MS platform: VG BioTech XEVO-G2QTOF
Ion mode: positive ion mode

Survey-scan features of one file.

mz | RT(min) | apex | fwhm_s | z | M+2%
148.058 | 7.26 | 1.8e2 | 2 | - | -
253.218 | 7.26 | 1.5e2 | 2 | - | -
186.981 | 7.27 | 1.9e2 | 2 | - | -
449.117 | 7.27 | 1.2e2 | 1 | - | -
467.251 | 7.28 | 1.8e2 | 2 | - | -
113.016 | 7.28 | 1.5e2 | 1 | - | -
112.515 | 7.28 | 1.2e2 | 2 | - | -
204.137 | 7.28 | 2.0e2 | 2 | - | -
130.967 | 7.28 | 1.9e2 | 4 | - | -
113.102 | 7.28 | 1.4e2 | 3 | - | -
128.950 | 7.28 | 1.3e2 | 2 | - | -
188.953 | 7.28 | 1.2e2 | 1 | - | -
190.956 | 7.28 | 1.2e2 | 2 | - | -
186.956 | 7.29 | 1.2e2 | 4 | - | -
169.973 | 7.29 | 1.2e2 | 3 | - | -
91.500 | 7.29 | 1.2e2 | 3 | - | -
483.233 | 7.29 | 1.2e2 | 4 | - | -
185.157 | 7.30 | 1.6e2 | 3 | - | -
269.219 | 7.30 | 1.3e2 | 2 | - | -
483.245 | 7.30 | 1.2e2 | 3 | - | -
443.312 | 7.33 | 2.6e2 | 3 | - | -
153.126 | 7.33 | 1.4e2 | 4 | - | -
182.987 | 7.33 | 1.1e2 | 5 | - | -
223.991 | 7.33 | 1.5e2 | 3 | - | -
184.984 | 7.34 | 4.2e2 | 3 | - | -
228.270 | 7.34 | 2.0e2 | 3 | - | -
499.233 | 7.34 | 2.5e2 | 3 | - | -
158.003 | 7.34 | 1.8e2 | 3 | - | -
204.132 | 7.34 | 1.4e2 | 1 | - | -
160.098 | 7.34 | 1.2e2 | 6 | - | -
171.144 | 7.34 | 1.1e2 | 4 | - | -
182.985 | 7.35 | 1.6e2 | 2 | - | -
182.962 | 7.35 | 1.4e2 | 1 | - | -
449.107 | 7.36 | 2.6e2 | 4 | - | -
128.950 | 7.36 | 2.5e2 | 1 | - | -
102.033 | 7.36 | 1.2e2 | 6 | - | -
195.992 | 7.36 | 1.2e2 | 2 | - | -
691.365 | 7.36 | 1.6e2 | 3 | - | -
443.325 | 7.36 | 1.5e2 | 4 | - | -
131.533 | 7.36 | 1.4e2 | 2 | - | -
153.131 | 7.36 | 1.3e2 | 4 | - | -
156.992 | 7.36 | 1.2e2 | 5 | - | -
130.051 | 7.37 | 1.1e2 | 2 | - | -
141.984 | 7.37 | 1.7e2 | 4 | - | -
251.202 | 7.37 | 1.5e2 | 2 | - | -
186.982 | 7.38 | 1.6e2 | 3 | - | -
139.992 | 7.38 | 1.5e2 | 4 | - | -
186.958 | 7.38 | 1.4e2 | 2 | - | -
163.043 | 7.39 | 2.0e2 | 3 | - | -
156.988 | 7.39 | 1.2e2 | 10 | - | -
169.978 | 7.39 | 2.0e2 | 8 | - | -
188.956 | 7.39 | 1.9e2 | 7 | - | -
295.231 | 7.39 | 1.6e2 | 2 | - | -
113.098 | 7.39 | 1.2e2 | 3 | - | -
251.198 | 7.40 | 1.3e2 | 4 | - | -
186.978 | 7.40 | 1.2e2 | 3 | - | -
245.077 | 7.41 | 2.0e2 | 2 | - | -
142.121 | 7.41 | 1.4e2 | 2 | - | -
158.006 | 7.41 | 1.2e2 | 2 | - | -
158.960 | 7.42 | 3.4e2 | 3 | - | -
148.059 | 7.42 | 1.4e2 | 5 | - | -
223.098 | 7.42 | 1.3e2 | 3 | - | -
130.048 | 7.42 | 1.9e2 | 3 | - | -
190.960 | 7.42 | 1.2e2 | 6 | - | -
102.033 | 7.43 | 1.5e2 | 3 | - | -
110.018 | 7.44 | 2.3e2 | 3 | - | -
261.055 | 7.44 | 2.1e2 | 2 | - | -
195.995 | 7.44 | 1.3e2 | 5 | - | -
449.105 | 7.44 | 1.3e2 | 7 | - | -
139.988 | 7.45 | 3.9e2 | 5 | - | -
150.026 | 7.45 | 2.0e2 | 5 | - | -
113.017 | 7.45 | 1.6e2 | 6 | - | -
147.932 | 7.45 | 1.6e2 | 6 | - | -
184.987 | 7.46 | 3.7e2 | 7 | - | -
171.137 | 7.46 | 1.8e2 | 5 | - | -
182.984 | 7.46 | 1.2e2 | 4 | - | -
449.246 | 7.46 | 1.2e2 | 5 | - | -
139.985 | 7.49 | 3.3e2 | 3 | - | -
449.227 | 7.49 | 2.4e2 | 4 | - | -
141.985 | 7.49 | 1.3e2 | 4 | - | -
112.519 | 7.50 | 2.2e2 | 4 | - | -
113.014 | 7.50 | 1.5e2 | 1 | - | -
182.964 | 7.50 | 1.2e2 | 3 | - | -
149.928 | 7.50 | 1.2e2 | 3 | - | -
153.126 | 7.51 | 1.9e2 | 7 | - | -
295.227 | 7.51 | 1.7e2 | 6 | - | -
184.982 | 7.51 | 3.5e2 | 1 | - | -
223.990 | 7.52 | 2.0e2 | 3 | - | -
449.107 | 7.52 | 1.9e2 | 1 | - | -
253.214 | 7.52 | 1.4e2 | 3 | - | -
157.998 | 7.53 | 1.2e2 | 2 | - | -
186.980 | 7.53 | 1.8e2 | 3 | - | -
153.131 | 7.53 | 1.3e2 | 2 | - | -
169.973 | 7.53 | 1.3e2 | 4 | - | -
171.151 | 7.53 | 1.3e2 | 5 | - | -
188.959 | 7.54 | 1.5e2 | 2 | - | -
91.500 | 7.54 | 1.4e2 | 1 | - | -
154.990 | 7.54 | 1.3e2 | 2 | - | -
130.049 | 7.55 | 1.8e2 | 3 | - | -
94.045 | 7.55 | 1.2e2 | 4 | - | -
580.326 | 7.55 | 1.1e2 | 2 | - | -
171.139 | 7.56 | 1.2e2 | 5 | - | -
140.996 | 7.56 | 1.4e2 | 1 | - | -
449.111 | 7.57 | 2.0e2 | 3 | - | -
158.002 | 7.57 | 1.4e2 | 2 | - | -
295.230 | 7.57 | 2.2e2 | 1 | - | -
115.963 | 7.57 | 1.1e2 | 3 | - | -
149.933 | 7.57 | 1.9e2 | 2 | - | -
141.982 | 7.58 | 2.0e2 | 2 | - | -
225.185 | 7.58 | 1.5e2 | 2 | - | -
223.987 | 7.59 | 1.1e2 | 2 | - | -
153.133 | 7.59 | 1.6e2 | 2 | - | -
199.173 | 7.59 | 1.3e2 | 3 | - | -
171.994 | 7.59 | 1.3e2 | 1 | - | -
184.989 | 7.59 | 4.1e2 | 4 | - | -
188.962 | 7.60 | 1.2e2 | 4 | - | -
185.154 | 7.60 | 1.1e2 | 1 | - | -
130.964 | 7.60 | 1.6e2 | 2 | - | -
128.948 | 7.60 | 1.3e2 | 2 | - | -
163.040 | 7.61 | 3.6e2 | 5 | - | -
111.518 | 7.61 | 2.5e2 | 1 | - | -
295.228 | 7.61 | 1.9e2 | 2 | - | -
167.145 | 7.61 | 1.3e2 | 2 | - | -
527.192 | 7.61 | 1.5e2 | 8 | - | -
113.017 | 7.62 | 2.1e2 | 4 | - | -
153.127 | 7.62 | 1.9e2 | 4 | - | -
188.956 | 7.62 | 1.3e2 | 2 | - | -
355.103 | 7.62 | 1.2e2 | 12 | - | -
190.956 | 7.62 | 1.6e2 | 4 | - | -
224.163 | 7.63 | 3.0e2 | 8 | - | -
91.502 | 7.63 | 2.8e2 | 5 | - | -
176.089 | 7.63 | 1.3e2 | 1 | - | -
223.990 | 7.63 | 1.3e2 | 9 | - | -
158.005 | 7.63 | 1.2e2 | 4 | - | -
139.986 | 7.63 | 2.5e2 | 3 | - | -
128.107 | 7.63 | 1.5e2 | 3 | - | -
195.994 | 7.63 | 1.4e2 | 2 | - | -
297.237 | 7.63 | 1.1e2 | 4 | - | -
102.034 | 7.64 | 1.5e2 | 3 | - | -
171.992 | 7.64 | 1.3e2 | 4 | - | -
199.167 | 7.64 | 1.3e2 | 5 | - | -
89.506 | 7.64 | 1.2e2 | 5 | - | -
552.234 | 7.68 | 3.7e2 | 6 | - | -
324.085 | 7.68 | 3.6e2 | 4 | 2 | -
559.676 | 7.68 | 1.8e2 | 5 | - | -
281.249 | 7.68 | 1.8e2 | 10 | - | -
556.248 | 7.70 | 3.8e2 | 4 | - | -
1059.368 | 7.70 | 3.7e2 | 6 | - | -
1049.852 | 7.70 | 2.7e2 | 4 | - | -
327.082 | 7.70 | 2.0e2 | 5 | - | -
1038.389 | 7.70 | 1.7e2 | 4 | - | -
1074.300 | 7.70 | 1.4e2 | 6 | - | -
148.061 | 7.70 | 1.4e2 | 7 | - | -
523.211 | 7.70 | 1.2e2 | 6 | - | -
449.231 | 7.70 | 1.1e2 | 6 | - | -
1038.414 | 7.71 | 2.5e2 | 6 | - | -
794.246 | 7.71 | 1.7e2 | 4 | - | -
303.575 | 7.71 | 1.5e2 | 6 | - | -
651.136 | 7.71 | 1.3e2 | 5 | - | -
539.155 | 7.71 | 1.3e2 | 6 | - | -
345.600 | 7.73 | 4.3e2 | 6 | 2 | -
184.986 | 7.73 | 2.3e2 | 7 | - | -
149.927 | 7.73 | 1.9e2 | 6 | - | -
1038.443 | 7.73 | 1.6e2 | 5 | - | -
449.103 | 7.73 | 1.3e2 | 3 | - | -
316.604 | 7.74 | 2.3e2 | 6 | - | -
467.249 | 7.74 | 1.7e2 | 7 | - | -
328.626 | 7.74 | 1.3e2 | 5 | - | -
251.202 | 7.76 | 3.0e2 | 4 | - | -
195.992 | 7.76 | 1.2e2 | 6 | - | -
199.170 | 7.77 | 1.6e2 | 10 | - | -
495.237 | 7.80 | 1.2e2 | 3 | - | -
139.989 | 7.80 | 3.0e2 | 5 | - | -
225.187 | 7.80 | 1.1e2 | 5 | - | -
169.979 | 7.81 | 1.7e2 | 10 | - | -
160.095 | 7.81 | 1.6e2 | 2 | - | -
142.125 | 7.81 | 1.2e2 | 9 | - | -
182.959 | 7.81 | 1.4e2 | 2 | - | -
181.154 | 7.81 | 1.2e2 | 1 | - | -
111.521 | 7.82 | 3.5e2 | 10 | - | -
130.966 | 7.82 | 1.2e2 | 2 | - | -
158.960 | 7.82 | 4.5e2 | 2 | - | -
449.112 | 7.82 | 1.8e2 | 4 | - | -
130.047 | 7.83 | 1.7e2 | 2 | - | -
142.121 | 7.83 | 1.4e2 | 2 | - | -
90.503 | 7.83 | 2.6e2 | 2 | - | -
171.145 | 7.84 | 1.3e2 | 3 | - | -
113.019 | 7.85 | 1.7e2 | 1 | - | -
131.532 | 7.85 | 1.1e2 | 2 | - | -
251.205 | 7.85 | 1.8e2 | 2 | - | -
148.060 | 7.85 | 1.7e2 | 8 | - | -
295.234 | 7.86 | 1.6e2 | 3 | - | -
163.037 | 7.86 | 3.1e2 | 7 | - | -
295.228 | 7.86 | 1.7e2 | 5 | - | -
279.230 | 7.86 | 1.2e2 | 3 | - | -
512.202 | 7.86 | 2.6e2 | 1 | - | -
141.986 | 7.86 | 1.8e2 | 3 | - | -
355.105 | 7.86 | 1.5e2 | 2 | - | -
181.156 | 7.86 | 1.3e2 | 2 | - | -
224.169 | 7.87 | 2.5e2 | 2 | - | -
